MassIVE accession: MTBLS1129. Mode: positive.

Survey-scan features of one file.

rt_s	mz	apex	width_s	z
152	118.123	6.4e3	12	-
152	540.529	6.3e3	2	2
152	392.679	5.1e3	2	-
152	392.927	4.2e3	2	-
152	391.192	3.6e3	2	-
152	765.368	4.9e3	2	2
152	523.568	4.6e3	2	-
152	616.513	3.5e3	2	-
152	295.128	7.5e3	2	-
152	283.609	5.6e3	4	2
153	528.266	1.3e4	4	1
153	628.327	7.7e3	2	-
153	257.975	6.1e3	5	1
153	61.008	3.5e3	32	-
153	365.156	8.5e3	2	-
153	519.267	7.4e3	1	-
153	623.122	5.6e3	2	-
153	396.175	5.1e3	2	-
154	600.113	7.4e3	2	-
154	622.925	7.3e3	2	-
154	500.265	7.0e3	2	3
154	600.312	6.4e3	2	-
154	585.300	6.2e3	2	-
154	500.097	4.9e3	2	3
154	585.047	4.7e3	2	2
154	600.514	4.3e3	2	-
154	519.105	4.2e3	2	3
154	622.721	4.0e3	2	-
154	422.245	3.7e3	2	-
154	147.035	3.5e3	14	-
154	644.631	3.5e3	2	3
154	257.979	6.2e3	3	-
154	552.252	5.0e3	2	2
154	421.992	3.9e3	2	2
154	272.936	7.9e3	6	-
154	637.305	4.5e3	3	3
154	653.329	3.5e3	2	-
155	358.196	6.6e3	2	-
155	715.803	4.4e3	3	-
155	326.208	4.0e3	4	-
155	89.507	3.3e3	23	-
155	432.200	1.1e4	3	3
155	419.549	3.6e3	2	-
155	472.287	3.2e3	2	-
156	629.320	2.4e4	3	2
156	564.311	5.9e3	1	-
156	647.795	4.7e3	2	2
156	363.160	4.1e3	1	-
156	324.405	3.7e3	2	-
156	538.283	1.3e4	2	-
156	538.573	1.0e4	2	-
156	627.661	1.0e4	2	-
156	628.333	1.0e4	2	-
156	753.597	9.7e3	2	-
156	279.092	7.4e3	19	-
156	538.139	5.9e3	3	-
156	753.791	5.4e3	2	-
156	583.292	4.9e3	2	-
156	774.059	3.6e3	2	-
156	679.641	2.8e4	2	-
156	932.064	2.7e4	2	1
156	666.479	2.5e4	3	-
156	932.666	2.2e4	2	-
156	627.997	2.2e4	2	-
156	627.830	1.9e4	2	3
156	783.387	1.6e4	2	-
156	774.389	1.6e4	3	3
156	715.649	1.4e4	3	-
156	665.908	1.3e4	3	-
156	798.737	1.3e4	2	-
156	594.810	1.3e4	2	-
156	538.427	1.3e4	2	-
156	932.864	1.2e4	2	-
156	753.195	1.1e4	2	-
156	929.068	1.1e4	3	-
156	940.057	1.0e4	2	-
156	658.837	9.8e3	2	2
156	929.266	9.8e3	2	-
156	684.346	9.3e3	2	-
156	939.478	9.3e3	2	-
156	830.090	8.8e3	3	3
156	929.471	8.3e3	2	-
156	783.713	8.3e3	2	-
156	958.282	8.1e3	2	-
156	594.937	8.0e3	2	-
156	928.868	7.8e3	2	-
156	940.255	7.7e3	2	-
156	779.721	7.4e3	2	3
156	666.765	7.4e3	3	-
156	936.860	7.3e3	2	-
156	779.552	7.0e3	3	2
156	957.680	7.0e3	2	-
156	664.055	6.7e3	3	-
156	663.912	6.6e3	2	-
156	538.714	6.3e3	2	-
156	551.289	6.3e3	2	-
156	780.714	5.9e3	2	-
156	944.263	5.7e3	2	-
156	936.454	5.6e3	2	-
156	583.172	5.5e3	2	-
